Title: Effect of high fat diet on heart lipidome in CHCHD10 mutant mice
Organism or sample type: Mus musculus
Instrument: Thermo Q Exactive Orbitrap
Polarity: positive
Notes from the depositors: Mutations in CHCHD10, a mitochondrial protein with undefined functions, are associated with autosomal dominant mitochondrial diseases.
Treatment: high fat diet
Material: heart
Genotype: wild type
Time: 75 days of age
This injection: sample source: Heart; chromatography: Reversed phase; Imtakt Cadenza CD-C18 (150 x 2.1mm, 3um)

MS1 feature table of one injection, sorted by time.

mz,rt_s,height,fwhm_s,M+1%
832.6199,1260,7.5e5,8,-
733.5166,1260,6.0e5,8,48
1187.7490,1260,5.4e5,15,72
1173.7669,1260,3.5e5,21,-
874.6669,1260,3.0e5,15,-
712.5857,1262,4.1e6,8,53
717.5416,1262,1.6e6,9,57
822.6404,1262,7.5e5,8,48
665.4897,1262,5.9e5,14,47
707.5001,1263,5.1e6,8,49
627.5350,1263,3.9e6,8,49
644.5606,1263,2.6e6,14,38
649.5161,1263,2.1e6,11,46
669.5449,1263,1.8e6,8,45
341.3045,1263,1.6e6,10,29
653.5498,1263,1.2e6,11,57
670.5761,1263,7.0e5,10,-
675.5322,1263,6.6e5,8,-
902.6984,1263,5.2e5,11,77
311.2365,1263,3.1e5,8,-
667.5264,1264,6.7e6,11,47
828.6477,1264,3.2e6,14,55
683.5006,1264,1.9e6,12,53
645.5438,1264,1.5e6,10,41
800.6153,1264,1.4e6,10,40
878.6982,1264,1.2e6,11,48
629.5113,1264,9.1e5,17,-
618.5214,1264,7.6e5,8,-
389.3045,1264,5.5e5,10,35
850.6305,1264,5.2e5,11,-
681.6865,1264,3.9e5,6,44
793.6135,1264,3.3e5,15,-
785.2324,1264,3.3e5,6,-
833.6039,1264,3.3e5,14,-
822.5966,1264,3.1e5,10,42
806.6041,1265,6.5e6,11,51
602.5474,1265,4.2e6,11,39
709.5163,1265,3.8e6,10,47
624.5554,1265,1.9e6,18,44
796.5823,1265,1.9e6,11,61
828.5866,1265,1.7e6,11,48
650.5713,1265,1.7e6,11,43
664.6211,1265,4.9e5,8,49
818.5647,1265,4.6e5,12,45
624.6012,1265,3.6e5,7,-
850.5688,1265,3.1e5,11,62
1182.1048,1265,3.0e5,5,76
671.5590,1266,2.2e6,10,49
782.6487,1266,6.0e5,15,50
756.6334,1266,5.3e5,18,60
730.6344,1266,4.2e5,10,48
748.5842,1267,2.7e6,9,48
758.6014,1267,2.5e6,19,49
612.5917,1267,2.0e6,13,44
655.5268,1267,8.1e5,12,-
960.7327,1267,7.4e5,8,51
813.6193,1267,5.7e5,19,-
632.5973,1267,4.8e5,19,44
909.7084,1267,4.3e5,12,50
992.7587,1267,3.3e5,5,-
816.7011,1269,6.0e6,10,26
638.6551,1269,1.9e6,10,43
588.5512,1269,1.2e6,10,24
838.6805,1269,1.0e6,13,-
623.6190,1269,9.7e5,10,-
634.5738,1269,8.6e5,11,43
609.6046,1269,8.4e5,10,31
982.7150,1269,8.2e5,8,53
876.6832,1269,7.4e5,11,53
770.5656,1269,6.8e5,9,43
659.5040,1269,5.5e5,8,-
1130.1247,1269,5.0e5,6,80
676.5316,1269,4.9e5,13,45
745.6213,1269,4.0e5,8,-
699.5956,1269,4.0e5,23,-
830.6608,1270,2.1e6,15,53
852.6826,1270,1.1e6,11,60
824.6145,1270,1.0e6,10,-
624.6421,1270,9.5e5,10,46
603.5275,1270,6.7e5,18,34
1158.7837,1270,4.9e5,8,65
764.6393,1270,4.4e5,14,51
724.6083,1270,4.0e5,24,-
610.6274,1270,3.6e5,7,-
618.5451,1270,3.4e5,8,-
623.5007,1270,3.3e5,10,-
588.5710,1271,4.1e6,10,40
628.5631,1271,3.0e6,10,47
832.6622,1271,2.7e6,8,54
607.5852,1271,2.3e6,10,21
810.6812,1271,1.3e6,8,48
387.2889,1271,7.0e5,10,31
848.6376,1271,4.5e5,7,-
1136.8009,1271,3.9e5,10,69
792.6684,1271,3.9e5,8,61
804.6462,1272,9.3e5,8,52
698.5924,1272,7.7e5,21,-
800.6528,1272,6.0e5,23,-
874.7332,1272,4.6e5,10,63
553.3893,1272,4.5e5,86,-
